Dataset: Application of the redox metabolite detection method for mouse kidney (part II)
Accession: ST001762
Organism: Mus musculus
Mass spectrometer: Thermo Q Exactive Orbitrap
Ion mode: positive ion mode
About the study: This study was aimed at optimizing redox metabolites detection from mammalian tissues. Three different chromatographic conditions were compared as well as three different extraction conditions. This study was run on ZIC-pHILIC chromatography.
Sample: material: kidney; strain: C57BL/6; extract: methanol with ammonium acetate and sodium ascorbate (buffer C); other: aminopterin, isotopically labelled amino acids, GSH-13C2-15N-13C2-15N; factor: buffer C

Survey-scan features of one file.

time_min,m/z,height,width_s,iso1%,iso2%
7.26,213.160,8.7e4,19,-,-
7.29,378.140,1.6e5,18,-,-
7.29,281.080,7.9e4,15,-,-
7.31,310.176,3.2e5,19,-,-
7.31,245.065,2.1e5,22,-,-
7.31,796.739,1.2e5,9,-,-
7.31,239.148,1.2e5,22,-,-
7.31,226.180,9.8e4,33,-,-
7.31,102.091,8.8e4,22,-,-
7.31,203.103,8.3e4,31,-,-
7.34,190.035,1.2e6,22,7,-
7.34,253.103,1.1e6,25,11,-
7.34,276.195,9.4e5,152,-,-
7.34,240.109,9.1e5,19,-,-
7.34,187.108,5.0e5,15,-,-
7.34,242.124,4.8e5,18,-,-
7.34,116.074,4.1e5,22,-,-
7.34,172.133,3.2e5,95,-,-
7.34,194.084,3.1e5,83,-,-
7.34,258.110,2.9e5,16,-,-
7.34,144.029,2.7e5,21,-,-
7.34,176.128,2.7e5,22,-,-
7.34,327.158,2.6e5,18,-,-
7.34,379.153,2.3e5,10,-,-
7.34,314.161,2.1e5,18,-,-
7.34,431.250,1.4e5,16,-,-
7.34,393.586,1.4e5,15,-,-
7.34,323.108,1.4e5,15,-,-
7.34,376.152,1.3e5,12,-,-
7.34,398.166,1.3e5,27,-,-
7.34,349.074,1.2e5,16,-,-
7.34,245.113,1.1e5,16,-,-
7.34,399.162,1.1e5,13,-,-
7.34,824.149,1.0e5,13,-,-
7.34,389.203,9.7e4,10,-,-
7.34,139.112,9.6e4,79,-,-
7.34,422.122,8.5e4,7,-,-
7.36,230.027,1.1e6,28,6,-
7.36,257.124,4.3e5,30,-,-
7.36,116.065,3.0e5,18,-,-
7.36,246.001,2.9e5,16,-,-
7.36,260.197,2.4e5,21,-,-
7.36,307.113,2.3e5,21,-,-
7.36,146.118,2.2e5,16,-,-
7.36,116.037,2.1e5,7,-,-
7.36,116.077,1.5e5,15,-,-
7.36,384.151,1.4e5,12,-,-
7.36,237.196,1.4e5,83,-,-
7.36,432.120,1.2e5,18,-,-
7.36,219.097,1.1e5,15,-,-
7.36,285.058,1.0e5,33,-,-
7.36,354.202,1.0e5,19,-,-
7.36,252.159,9.6e4,39,-,-
7.36,273.144,9.2e4,28,-,-
7.36,250.086,9.1e4,74,-,-
7.39,416.146,7.6e5,13,19,-
7.39,225.087,5.6e5,21,-,-
7.39,90.055,4.4e5,16,-,-
7.39,308.091,3.7e5,21,-,-
7.39,273.108,3.4e5,27,-,-
7.39,121.081,2.8e5,18,-,-
7.39,337.160,2.7e5,19,-,-
7.39,269.080,2.4e5,24,-,-
7.39,326.132,2.3e5,18,-,-
7.39,353.120,1.8e5,77,-,-
7.39,218.139,1.6e5,18,-,-
7.39,208.060,1.3e5,13,-,-
7.39,219.019,1.2e5,15,-,-
7.39,341.182,1.2e5,34,-,-
7.39,390.223,1.2e5,15,-,-
7.39,156.102,9.7e4,40,-,-
7.39,252.009,8.6e4,19,-,-
7.39,261.242,8.5e4,25,-,-
7.39,310.114,8.4e4,24,-,-
7.39,145.985,8.2e4,21,-,-
7.41,304.150,9.9e5,18,13,-
7.41,90.091,4.9e5,22,-,-
7.41,206.102,2.8e5,16,-,-
7.41,241.129,1.6e5,18,-,-
7.41,156.029,1.5e5,36,-,-
7.41,305.170,1.1e5,21,-,-
7.41,276.108,1.0e5,12,-,-
7.41,71.069,1.0e5,18,-,-
7.41,215.139,9.4e4,28,-,-
7.44,400.146,2.5e5,13,-,-
7.44,504.728,2.3e5,12,-,-
7.44,277.175,2.0e5,22,-,-
7.44,282.221,8.0e4,30,-,-
7.46,178.119,2.6e5,18,-,-
7.46,116.038,1.7e5,7,-,-
7.46,162.040,1.2e5,25,-,-
7.46,182.073,1.2e5,18,-,-
7.46,389.119,1.0e5,15,-,-
7.49,116.075,5.6e5,18,-,-
7.49,203.139,2.2e5,19,-,-
7.49,370.153,1.2e5,13,-,-
7.49,610.092,9.6e4,10,-,-
7.49,89.107,8.6e4,16,-,-
7.51,285.083,1.0e6,21,12,-
7.51,155.043,7.6e5,16,-,-
7.51,588.111,6.1e5,15,19,-
7.51,291.105,2.6e5,16,-,-
7.51,273.217,2.1e5,24,-,-
7.51,75.076,2.1e5,18,-,-
7.51,276.126,2.0e5,18,-,-
7.51,145.100,1.9e5,21,-,-
7.51,226.045,1.7e5,15,-,-
7.51,379.121,1.4e5,19,-,-
7.51,328.198,1.2e5,19,-,-
7.51,266.105,1.2e5,12,-,-
7.51,292.121,9.7e4,15,-,-
7.51,279.031,9.5e4,10,-,-
7.51,159.065,9.2e4,19,-,-
7.51,251.988,8.2e4,13,-,-
7.54,123.044,6.3e5,22,-,-
7.54,211.105,5.6e5,15,-,-
7.54,152.071,1.6e5,18,-,-
7.54,183.078,1.5e5,24,-,-
7.54,466.157,1.4e5,15,-,-
7.54,345.177,8.6e4,15,-,-
7.56,241.154,8.3e5,21,14,-
7.56,307.065,7.0e5,19,13,-
7.56,153.041,6.0e5,19,-,-
7.56,175.058,5.3e5,16,-,-
7.56,330.141,4.5e5,19,-,-
7.56,236.014,4.3e5,18,-,-
7.56,293.135,3.7e5,25,-,-
7.56,147.044,3.4e5,24,-,-
7.56,119.049,3.4e5,21,-,-
7.56,164.057,2.7e5,38,-,-
7.56,174.085,2.4e5,21,-,-
7.56,227.079,2.4e5,13,-,-
7.56,126.091,1.4e5,19,-,-
7.56,218.988,1.1e5,15,-,-
7.56,121.065,9.7e4,18,-,-
7.56,952.478,8.7e4,13,-,-
7.56,188.103,8.6e4,15,-,-
7.56,151.112,8.4e4,44,-,-
7.59,214.118,9.2e5,21,12,-
7.59,334.186,5.4e5,15,16,-
7.59,302.160,4.2e5,18,14,-
7.59,210.089,3.6e5,16,-,-
7.59,323.039,2.3e5,19,-,-
7.59,271.067,1.3e5,19,-,-
7.59,118.123,1.1e5,22,-,-
7.59,259.165,1.0e5,12,-,-
7.59,158.093,7.8e4,18,-,-
7.61,213.123,3.6e5,22,-,-
7.61,275.196,1.3e5,15,-,-
7.61,366.175,8.1e4,10,-,-
7.61,166.107,7.9e4,25,-,-
7.61,243.134,7.9e4,9,-,-
7.64,241.116,2.8e5,18,-,-
7.64,123.040,1.7e5,71,-,-
7.64,257.089,1.2e5,15,-,-
7.64,189.087,9.9e4,10,-,-
7.66,260.160,7.3e5,13,9,-
7.66,291.118,7.2e5,16,-,-
7.66,218.113,6.0e5,19,10,-
7.66,292.046,6.0e5,18,-,-
7.66,230.102,3.5e5,13,-,-
7.66,402.169,3.3e5,16,31,-
7.66,240.096,2.1e5,18,-,-
7.66,233.149,1.9e5,21,-,-
7.66,175.036,1.7e5,18,-,-
7.66,267.137,1.6e5,16,-,-
7.66,176.029,1.4e5,18,-,-
7.66,302.134,1.0e5,16,-,-
7.66,442.179,8.0e4,16,-,-
7.68,262.128,3.0e5,21,-,-
7.68,146.045,2.0e5,92,-,-
7.68,134.081,1.8e5,16,-,-
7.68,412.182,1.4e5,10,-,-
7.68,318.154,1.4e5,12,-,-
7.68,175.043,1.2e5,37,-,-
7.68,545.460,1.0e5,18,-,-
7.71,243.145,2.8e5,16,-,-
7.71,144.079,1.8e5,12,-,-
7.71,256.081,8.8e4,6,-,-
7.73,144.065,1.0e6,15,-,-
7.73,132.102,8.9e5,19,-,-
7.73,314.182,8.4e5,16,-,-
7.73,224.058,6.2e5,22,-,-
7.73,276.144,4.9e5,16,18,-
7.73,122.081,4.3e5,16,-,-
7.73,231.170,4.1e5,18,-,-
7.73,288.144,3.7e5,21,-,-
7.73,331.161,2.9e5,13,-,-
7.73,246.108,2.9e5,10,-,-
7.73,128.071,1.2e5,19,-,-
7.76,242.065,5.2e5,15,-,-
7.76,327.068,4.9e5,16,-,-
7.76,242.113,4.1e5,19,-,-
7.76,420.198,3.7e5,27,-,-
7.76,320.091,1.7e5,7,-,-
7.76,258.144,1.6e5,10,-,-
7.76,151.096,1.4e5,13,-,-
7.78,102.091,3.5e5,6,-,-
7.78,235.128,2.6e5,13,-,-
7.78,343.197,1.8e5,12,-,-
7.78,287.123,1.7e5,10,-,-
7.78,282.084,1.5e5,7,-,-
7.81,209.003,1.1e6,25,-,-
7.81,237.108,1.1e6,64,-,-
7.81,366.133,7.8e5,12,-,-
7.81,274.035,2.7e5,18,-,-
7.83,266.111,3.9e5,7,-,-
7.83,161.887,3.0e5,7,-,-
7.83,260.053,2.2e5,13,-,-
7.86,260.074,6.7e5,24,-,-
7.86,201.123,4.4e5,13,-,-
7.86,85.028,4.2e5,6,-,-
7.86,303.118,4.0e5,29,-,-
7.86,391.284,3.9e5,75,-,-
7.86,214.091,2.7e5,24,-,-
7.88,248.124,1.2e6,26,-,-
7.88,220.081,8.1e5,22,-,-
7.88,261.054,7.0e5,18,-,-
7.88,393.094,5.2e5,12,-,-
7.88,147.022,4.1e5,25,-,-
7.88,395.017,4.0e5,21,-,-
7.88,169.035,3.7e5,22,-,-
7.88,322.143,3.4e5,26,-,-
7.91,173.092,6.4e5,25,-,-
7.91,420.318,3.6e5,162,-,-
7.91,407.269,2.9e5,18,-,-
7.93,100.112,4.2e5,21,-,-
7.93,103.039,3.7e5,22,-,-
7.95,102.091,8.3e5,16,-,-
7.95,203.066,5.3e5,16,-,-
7.95,249.108,4.1e5,15,-,-
7.95,231.133,3.4e5,10,-,-
7.95,279.159,3.0e5,40,-,-
7.95,161.832,2.9e5,18,-,-
7.98,259.128,9.7e5,16,-,-
7.98,160.139,9.0e5,13,-,-
7.98,323.217,4.5e5,15,-,-
7.98,243.108,3.8e5,18,-,-
7.98,411.223,3.2e5,15,-,-
8.00,810.133,1.2e6,16,37,-
8.00,102.128,3.0e5,49,-,-
8.03,161.130,7.7e5,19,-,-
8.03,314.170,6.0e5,15,-,-
8.03,136.062,5.6e5,28,-,-
8.03,149.027,2.8e5,15,-,-
8.05,144.102,1.2e6,18,-,-
8.05,246.144,1.0e6,15,-,-
8.05,289.139,9.1e5,16,-,-
8.05,407.110,8.0e5,15,-,-
8.05,317.170,2.4e5,10,-,-
8.05,806.567,2.3e5,13,-,-
8.08,274.187,8.3e5,15,-,-
8.08,160.142,5.5e5,12,-,-
8.08,238.099,2.3e5,9,-,-
8.10,370.172,8.0e5,15,-,-
8.10,209.077,6.4e5,77,-,-
8.10,119.085,6.3e5,16,-,-
8.10,332.170,4.6e5,19,-,-
8.10,213.063,4.4e5,13,-,-
8.10,292.115,3.8e5,12,-,-
8.10,359.204,2.7e5,12,-,-
8.10,376.196,2.7e5,7,-,-
8.10,544.457,2.1e5,30,-,-
8.10,98.984,1.1e5,22,-,-
8.13,197.089,1.2e6,15,-,-
8.13,334.139,5.7e5,15,-,-
8.13,292.046,5.5e5,19,-,-
8.13,203.102,5.1e5,16,-,-
8.13,381.117,3.6e5,13,-,-
8.13,112.076,3.1e5,18,-,-
8.13,164.056,2.9e5,10,-,-
8.13,179.048,2.3e5,4,-,-
8.13,105.000,2.1e5,16,-,-
8.13,277.199,2.1e5,34,-,-
8.13,125.071,2.0e5,43,-,-
8.13,334.161,1.9e5,10,-,-
8.13,136.021,1.8e5,46,-,-
8.13,517.429,1.6e5,36,-,-
8.13,105.074,1.6e5,38,-,-
8.13,156.029,1.3e5,41,-,-
8.15,365.143,9.4e5,16,-,-
8.15,269.039,8.1e5,15,-,-
8.15,314.207,7.7e5,31,-,-
8.15,344.090,4.0e5,16,-,-
8.15,277.175,3.6e5,12,-,-
8.15,734.569,3.1e5,46,-,-
8.15,289.150,3.1e5,13,-,-
8.15,76.022,2.6e5,15,-,-
8.15,161.038,2.6e5,12,-,-
8.15,132.077,1.6e5,9,-,-
8.15,431.140,1.6e5,10,-,-
8.15,236.998,1.5e5,38,-,-
8.15,173.021,1.5e5,9,-,-
8.15,308.091,1.3e5,19,-,-
8.15,374.165,1.2e5,13,-,-
8.15,489.397,1.2e5,21,-,-
8.15,328.011,1.1e5,37,-,-
8.15,139.112,1.0e5,37,-,-
8.17,334.186,8.9e5,13,18,-
8.17,388.153,4.8e5,13,-,-
8.17,318.166,4.6e5,18,-,-
8.17,276.155,3.4e5,16,-,-
8.17,331.002,3.4e5,171,-,-
8.17,220.968,2.7e5,21,-,-
8.17,203.015,1.7e5,13,-,-
8.17,285.013,1.1e5,10,-,-
8.17,226.080,1.1e5,12,-,-
8.20,284.124,4.2e5,15,-,-
8.20,131.081,3.2e5,18,-,-
8.20,127.050,2.4e5,13,-,-
8.20,300.962,1.7e5,12,-,-
8.20,410.135,1.7e5,12,-,-
8.20,330.008,9.1e4,27,-,-
8.20,538.163,8.8e4,16,-,-
8.22,218.973,6.2e5,18,-,-
8.22,298.966,4.5e5,16,-,-
8.22,147.029,2.5e5,18,-,-
8.22,388.173,2.3e5,15,-,-
8.22,968.809,1.2e5,7,-,-
8.22,320.170,9.2e4,10,-,-
8.22,313.143,8.9e4,13,-,-
8.25,245.113,4.4e5,15,-,-
8.25,313.070,2.3e5,15,-,-
8.25,274.110,1.6e5,13,-,-
8.25,253.057,1.4e5,24,-,-
8.25,553.262,1.3e5,10,-,-
8.25,295.113,1.0e5,30,-,-
8.25,970.588,1.0e5,9,-,-
8.25,207.097,9.6e4,12,-,-
8.25,276.119,9.4e4,12,-,-
8.27,227.114,1.2e6,16,10,-
8.27,275.123,7.6e5,18,19,-
8.27,343.107,5.4e5,15,19,-
8.27,350.138,4.7e5,13,-,-
8.27,386.167,3.8e5,12,-,-
8.27,168.077,3.2e5,16,-,-
8.27,260.124,2.9e5,19,-,-
8.27,320.181,1.9e5,13,-,-
8.27,311.164,1.6e5,38,-,-
8.27,364.198,1.4e5,15,-,-
8.27,251.185,1.1e5,33,-,-
8.27,379.121,1.0e5,12,-,-
8.27,325.052,8.8e4,6,-,-
8.27,272.134,8.7e4,10,-,-
8.27,338.083,8.7e4,6,-,-
8.27,469.229,8.6e4,9,-,-
8.27,228.053,8.5e4,27,-,-
8.27,359.193,8.3e4,7,-,-
8.27,180.110,8.1e4,27,-,-
8.27,239.149,8.0e4,28,-,-
8.30,374.138,1.1e6,13,15,-
8.30,596.077,9.2e5,15,21,-
8.30,246.181,6.0e5,13,11,-
8.30,309.042,5.2e5,15,-,-
8.30,277.089,5.0e5,18,-,-
8.30,347.181,2.6e5,12,-,-
8.30,300.165,2.2e5,15,-,-
8.30,87.044,2.2e5,18,-,-
8.30,618.059,1.9e5,16,-,-
8.30,308.045,1.4e5,16,-,-
8.30,429.208,1.3e5,18,-,-
8.30,407.269,1.3e5,36,-,-
8.30,436.342,1.3e5,36,-,-
8.30,240.036,1.3e5,13,-,-
8.30,293.063,1.2e5,18,-,-
8.30,188.092,1.2e5,28,-,-
8.30,297.105,1.1e5,9,-,-
8.30,395.133,1.1e5,12,-,-
8.30,375.187,1.1e5,13,-,-
8.30,300.155,1.0e5,36,-,-
8.30,255.108,1.0e5,13,-,-
8.30,214.180,1.0e5,30,-,-
8.30,147.065,9.7e4,10,-,-
8.30,350.192,9.6e4,10,-,-
8.30,428.037,9.5e4,7,-,-
8.30,246.133,8.3e4,7,-,-
8.32,100.076,4.7e5,19,-,-
8.32,396.120,4.0e5,12,-,-
8.32,364.187,2.2e5,12,-,-
8.32,304.086,2.0e5,19,-,-
8.32,464.374,1.4e5,27,-,-
8.32,327.116,1.2e5,12,-,-
8.32,228.144,9.1e4,10,-,-
8.32,287.059,8.9e4,13,-,-
8.35,183.086,5.8e5,18,-,-
8.35,361.172,5.2e5,16,18,-
8.35,222.998,3.9e5,13,-,-
8.35,305.134,3.0e5,16,-,-
8.35,274.035,2.8e5,22,-,-
8.35,372.083,2.0e5,12,-,-
8.35,357.213,1.7e5,30,-,-
8.35,129.055,1.2e5,18,-,-
8.35,218.042,1.1e5,15,-,-
8.35,255.118,1.0e5,21,-,-
8.35,395.159,8.9e4,10,-,-
8.35,244.979,8.9e4,10,-,-
8.35,387.019,8.3e4,13,-,-
8.37,291.155,1.2e6,18,14,-
8.37,146.980,3.6e5,33,-,-
8.37,178.107,3.6e5,28,-,-
